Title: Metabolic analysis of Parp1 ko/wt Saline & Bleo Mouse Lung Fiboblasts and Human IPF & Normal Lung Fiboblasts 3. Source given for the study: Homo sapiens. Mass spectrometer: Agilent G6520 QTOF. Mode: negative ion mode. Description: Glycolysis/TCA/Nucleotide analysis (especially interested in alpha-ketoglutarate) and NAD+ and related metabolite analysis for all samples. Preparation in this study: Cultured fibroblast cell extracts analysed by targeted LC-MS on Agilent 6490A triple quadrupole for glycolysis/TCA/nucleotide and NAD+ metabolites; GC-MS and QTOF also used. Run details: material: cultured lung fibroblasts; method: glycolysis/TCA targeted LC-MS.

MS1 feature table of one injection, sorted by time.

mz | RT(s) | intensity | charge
230.916 | 1483 | 7.8e2 | -
248.043 | 1483 | 6.8e2 | -
331.915 | 1483 | 5.8e2 | -
234.922 | 1484 | 1.3e3 | -
311.909 | 1484 | 8.2e2 | -
314.905 | 1485 | 1.0e3 | -
130.085 | 1486 | 7.2e2 | -
313.907 | 1486 | 6.6e2 | -
259.015 | 1486 | 6.0e2 | -
94.981 | 1487 | 8.2e2 | -
143.106 | 1487 | 5.9e2 | -
211.927 | 1487 | 5.8e2 | -
337.897 | 1488 | 7.0e2 | -
193.053 | 1489 | 9.0e2 | -
259.917 | 1489 | 7.9e2 | -
194.903 | 1489 | 6.7e2 | -
329.918 | 1489 | 5.9e2 | -
338.894 | 1490 | 6.2e2 | -
261.054 | 1491 | 1.6e3 | -
270.878 | 1492 | 7.9e2 | -
214.913 | 1492 | 6.6e2 | -
292.891 | 1493 | 1.4e3 | -
1007.990 | 1493 | 6.1e2 | -
310.900 | 1494 | 9.0e2 | -
260.919 | 1494 | 7.2e2 | -
94.978 | 1494 | 6.8e2 | -
171.136 | 1495 | 6.9e2 | -
192.905 | 1496 | 6.8e2 | -
134.893 | 1497 | 6.0e2 | -
1010.020 | 1498 | 7.2e2 | -
978.976 | 1498 | 6.5e2 | -
338.895 | 1498 | 5.9e2 | -
257.921 | 1499 | 1.0e3 | -
115.075 | 1499 | 6.8e2 | -
882.023 | 1499 | 6.4e2 | -
331.914 | 1500 | 6.9e2 | -
248.969 | 1500 | 6.7e2 | -
281.244 | 1501 | 6.4e2 | -
233.923 | 1502 | 1.3e3 | -
212.922 | 1502 | 7.0e2 | -
259.921 | 1503 | 1.0e3 | -
214.917 | 1503 | 6.2e2 | -
191.019 | 1504 | 7.4e2 | -
284.267 | 1504 | 6.9e2 | -
241.216 | 1504 | 6.8e2 | -
306.854 | 1504 | 5.8e2 | -
256.235 | 1505 | 1.2e3 | -
276.932 | 1505 | 7.5e2 | -
285.099 | 1506 | 1.2e3 | -
396.862 | 1506 | 6.1e2 | -
1034.994 | 1506 | 5.9e2 | -
257.924 | 1507 | 1.2e3 | -
248.974 | 1507 | 6.8e2 | -
194.905 | 1508 | 6.3e2 | -
332.913 | 1509 | 1.1e3 | -
306.074 | 1513 | 8.4e2 | -
270.934 | 1513 | 6.3e2 | -
241.219 | 1513 | 6.2e2 | -
440.871 | 1513 | 5.9e2 | -
959.987 | 1515 | 1.7e3 | -
156.944 | 1515 | 1.1e3 | -
332.914 | 1515 | 1.0e3 | -
755.982 | 1515 | 9.8e2 | -
325.018 | 1515 | 6.3e2 | -
173.074 | 1515 | 6.0e2 | -
191.021 | 1516 | 7.0e2 | -
978.975 | 1516 | 6.8e2 | -
171.132 | 1516 | 6.7e2 | -
155.946 | 1517 | 1.5e3 | -
807.994 | 1517 | 1.0e3 | -
176.983 | 1517 | 9.4e2 | -
259.918 | 1517 | 8.6e2 | -
287.911 | 1518 | 6.6e2 | -
233.925 | 1519 | 1.2e3 | -
176.042 | 1519 | 1.1e3 | -
257.922 | 1520 | 1.1e3 | -
857.974 | 1521 | 1.0e3 | -
234.919 | 1521 | 9.7e2 | -
306.077 | 1521 | 7.3e2 | -
1007.995 | 1521 | 6.2e2 | -
227.198 | 1521 | 6.0e2 | -
337.898 | 1522 | 7.4e2 | -
192.956 | 1523 | 8.1e2 | -
276.931 | 1523 | 6.6e2 | -
211.933 | 1523 | 5.9e2 | -
152.938 | 1524 | 6.5e2 | -
281.245 | 1524 | 6.2e2 | -
156.947 | 1525 | 1.2e3 | -
193.051 | 1525 | 7.5e2 | -
270.935 | 1525 | 7.3e2 | -
194.904 | 1526 | 7.4e2 | -
856.980 | 1526 | 7.1e2 | -
94.979 | 1527 | 7.4e2 | -
248.968 | 1529 | 6.1e2 | -
233.922 | 1530 | 1.1e3 | -
285.098 | 1530 | 1.1e3 | -
209.933 | 1530 | 1.1e3 | -
186.972 | 1530 | 9.3e2 | -
827.982 | 1530 | 8.0e2 | -
260.917 | 1532 | 7.5e2 | -
194.905 | 1535 | 6.7e2 | -
241.215 | 1535 | 6.1e2 | -
1080.003 | 1536 | 6.9e2 | -
270.933 | 1536 | 6.0e2 | -
313.907 | 1537 | 5.9e2 | -
292.889 | 1538 | 1.4e3 | 1
257.924 | 1538 | 1.3e3 | -
156.946 | 1538 | 1.1e3 | -
755.982 | 1540 | 7.9e2 | -
230.914 | 1541 | 6.0e2 | -
248.973 | 1543 | 6.4e2 | -
338.894 | 1543 | 6.1e2 | -
177.036 | 1543 | 5.9e2 | -
234.920 | 1544 | 1.1e3 | -
285.047 | 1545 | 6.9e2 | -
306.075 | 1547 | 1.0e3 | -
233.923 | 1549 | 1.2e3 | -
208.070 | 1549 | 8.0e2 | -
281.248 | 1549 | 6.1e2 | -
276.929 | 1550 | 6.5e2 | -
241.218 | 1550 | 6.4e2 | -
234.923 | 1551 | 9.7e2 | -
263.054 | 1551 | 6.6e2 | -
248.044 | 1552 | 7.1e2 | -
396.863 | 1552 | 6.3e2 | -
176.984 | 1552 | 6.1e2 | -
246.890 | 1553 | 1.0e3 | -
94.980 | 1553 | 6.5e2 | -
1031.014 | 1554 | 1.3e3 | -
285.100 | 1555 | 1.1e3 | -
260.917 | 1555 | 8.3e2 | -
256.238 | 1555 | 7.2e2 | -
1008.004 | 1556 | 6.6e2 | -
230.913 | 1557 | 8.6e2 | -
259.920 | 1559 | 8.9e2 | -
313.905 | 1559 | 6.7e2 | -
156.944 | 1560 | 1.3e3 | -
337.896 | 1560 | 7.0e2 | -
209.067 | 1560 | 6.2e2 | -
706.999 | 1561 | 1.5e3 | -
909.054 | 1561 | 5.8e2 | -
191.018 | 1563 | 1.0e3 | -
209.933 | 1565 | 1.1e3 | -
984.001 | 1565 | 1.1e3 | -
314.906 | 1565 | 1.1e3 | -
281.246 | 1565 | 6.8e2 | -
176.045 | 1567 | 1.1e3 | -
287.910 | 1567 | 7.0e2 | -
325.018 | 1567 | 6.2e2 | -
208.072 | 1570 | 8.5e2 | -
176.981 | 1570 | 5.9e2 | -
270.933 | 1570 | 5.8e2 | -
193.053 | 1571 | 1.1e3 | -
331.916 | 1571 | 9.5e2 | -
313.909 | 1571 | 6.2e2 | -
285.100 | 1572 | 1.2e3 | -
263.052 | 1572 | 6.0e2 | -
332.914 | 1574 | 1.1e3 | -
276.931 | 1574 | 9.6e2 | -
978.980 | 1574 | 6.4e2 | -
329.925 | 1574 | 5.9e2 | -
292.891 | 1575 | 1.2e3 | -
337.900 | 1577 | 6.2e2 | -
364.887 | 1578 | 7.5e2 | -
116.967 | 1579 | 9.1e2 | -
581.956 | 1579 | 7.9e2 | -
143.106 | 1579 | 6.3e2 | -
284.266 | 1580 | 5.9e2 | -
157.120 | 1581 | 8.0e2 | -
156.948 | 1582 | 1.3e3 | -
325.018 | 1582 | 6.0e2 | -
234.922 | 1583 | 1.2e3 | -
287.907 | 1583 | 6.9e2 | -
313.905 | 1583 | 6.7e2 | -
132.937 | 1584 | 6.4e2 | -
259.920 | 1585 | 9.3e2 | -
194.906 | 1585 | 5.8e2 | -
177.038 | 1586 | 6.9e2 | -
233.925 | 1587 | 1.1e3 | -
176.046 | 1590 | 9.1e2 | -
311.905 | 1590 | 5.9e2 | -
755.985 | 1591 | 6.2e2 | -
234.920 | 1592 | 1.1e3 | -
257.924 | 1592 | 1.0e3 | -
310.904 | 1593 | 6.5e2 | -
246.890 | 1593 | 5.8e2 | -
271.083 | 1594 | 6.1e2 | -
176.979 | 1596 | 6.1e2 | -
1048.370 | 1601 | 1.0e3 | -
285.047 | 1602 | 7.6e2 | -
255.822 | 1603 | 6.6e2 | -
156.946 | 1604 | 1.2e3 | -
959.984 | 1604 | 1.1e3 | -
292.890 | 1606 | 1.3e3 | -
1007.995 | 1606 | 8.3e2 | -
310.901 | 1608 | 6.5e2 | -
248.042 | 1611 | 7.2e2 | -
257.819 | 1611 | 6.4e2 | -
115.075 | 1612 | 7.4e2 | -
1177.230 | 1612 | 7.1e2 | -
